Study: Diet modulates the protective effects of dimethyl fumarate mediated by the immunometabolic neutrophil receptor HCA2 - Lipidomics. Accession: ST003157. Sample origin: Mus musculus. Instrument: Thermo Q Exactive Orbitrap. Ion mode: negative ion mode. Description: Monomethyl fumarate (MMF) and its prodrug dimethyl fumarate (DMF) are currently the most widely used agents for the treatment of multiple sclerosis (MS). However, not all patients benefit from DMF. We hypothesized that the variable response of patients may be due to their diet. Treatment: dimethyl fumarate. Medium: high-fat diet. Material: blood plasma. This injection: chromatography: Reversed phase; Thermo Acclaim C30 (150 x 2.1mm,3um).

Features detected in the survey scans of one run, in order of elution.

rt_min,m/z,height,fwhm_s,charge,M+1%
16.74,989.649,1.2e5,15,-,-
16.74,1960.339,1.1e5,12,1,152
16.74,2233.290,1.1e5,13,1,74
16.74,1801.330,1.1e5,12,-,-
16.74,1936.302,1.0e5,13,1,119
16.74,1193.611,9.3e4,15,-,-
16.74,800.614,9.1e4,13,-,-
16.74,2140.255,8.9e4,13,1,160
16.74,1420.577,8.5e4,27,1,80
16.74,1079.627,8.4e4,17,-,-
16.74,1733.343,8.3e4,10,-,-
16.74,1339.589,7.6e4,19,-,-
16.74,1057.749,7.2e4,9,-,-
16.74,1329.584,7.1e4,13,-,-
16.74,1397.569,6.3e4,17,-,-
16.78,985.638,4.5e5,16,1,51
16.78,944.669,2.6e5,13,1,47
16.78,1012.657,2.5e5,16,1,49
16.78,1148.627,2.3e5,16,1,59
16.78,1257.587,2.2e5,19,1,65
16.78,1417.607,2.0e5,22,1,73
16.78,1325.574,2.0e5,19,1,53
16.78,1284.601,1.6e5,19,1,72
16.78,708.651,1.5e5,15,1,64
16.78,2096.314,1.4e5,12,1,85
16.78,2028.330,1.3e5,13,1,105
16.78,1352.590,1.3e5,21,1,61
16.78,1125.624,1.2e5,13,1,72
16.78,1010.828,1.1e5,12,-,-
16.78,2004.282,1.1e5,13,1,114
16.78,859.581,1.1e5,13,-,-
16.78,2209.252,1.1e5,12,-,-
16.78,1175.668,9.9e4,21,1,84
16.78,2164.300,9.9e4,10,1,124
16.78,2031.304,9.9e4,11,-,-
16.78,867.658,9.4e4,13,1,74
16.78,2354.247,9.3e4,15,1,106
16.78,2086.306,9.2e4,12,-,-
16.78,1488.566,8.9e4,20,-,-
16.78,948.707,8.0e4,19,-,-
16.78,1892.347,7.8e4,13,1,137
16.78,1209.583,6.9e4,13,-,-
16.78,724.647,5.7e4,17,-,-
16.78,1509.559,4.7e4,22,-,-
16.81,1189.766,3.0e5,18,1,80
16.81,1350.622,1.7e5,21,-,-
16.81,1608.558,1.2e5,21,-,-
16.81,1553.582,1.1e5,24,1,76
16.81,754.655,9.9e4,13,-,-
16.81,1211.748,8.2e4,23,1,74
16.81,1261.594,7.9e4,15,-,-
16.81,1529.534,6.9e4,28,1,101
16.81,1011.643,5.4e4,13,-,-
16.85,682.636,2.9e5,12,1,51
16.85,888.670,2.8e5,20,1,42
16.85,1540.568,1.7e5,26,-,-
16.85,728.642,1.3e5,10,-,-
16.85,1005.621,1.0e5,15,1,84
16.85,1008.739,1.0e5,23,1,77
16.85,996.744,9.9e4,8,-,-
16.85,1141.597,9.8e4,18,-,-
16.85,1073.607,8.9e4,15,-,-
16.85,1597.523,6.3e4,30,-,-
16.85,956.660,5.8e4,13,-,-
16.85,1515.601,5.0e4,11,-,-
16.88,1671.380,2.0e5,7,1,96
16.88,1739.365,1.5e5,7,1,93
16.88,1943.324,9.7e4,12,1,116
16.88,1007.733,6.6e4,9,-,-
16.91,784.624,6.9e5,11,1,54
16.91,900.716,6.8e5,9,1,60
16.91,992.665,6.5e5,9,1,56
16.91,1104.867,3.3e5,7,1,60
16.91,870.705,2.5e5,9,1,62
16.91,1875.340,1.3e5,7,1,89
16.91,938.630,1.3e5,7,1,55
16.91,1807.354,1.3e5,7,1,148
16.91,1128.640,1.1e5,11,1,53
16.91,804.577,1.0e5,90,-,-
16.91,972.590,9.8e4,7,1,55
16.91,2011.314,9.1e4,9,1,70
16.91,1621.570,7.7e4,26,1,91
16.91,1196.629,7.4e4,9,1,66
16.91,1034.755,7.1e4,9,-,-
16.91,878.670,7.0e4,9,-,-
16.91,934.720,5.7e4,9,-,-
16.91,982.635,5.7e4,7,-,-
16.91,2079.300,5.7e4,7,1,169
16.91,988.588,5.6e4,9,-,-
16.91,915.650,5.1e4,9,1,85
16.91,888.715,4.8e4,12,-,-
16.91,852.579,4.6e4,34,-,-
16.91,968.703,4.3e4,9,-,-
16.91,509.496,4.1e4,59,-,-
16.94,1060.651,2.0e5,9,1,69
16.94,852.612,1.7e5,11,1,46
16.94,984.744,1.5e5,18,1,61
16.94,1171.783,1.3e5,12,1,74
16.94,1675.544,8.9e4,24,1,67
16.94,970.668,7.8e4,11,1,65
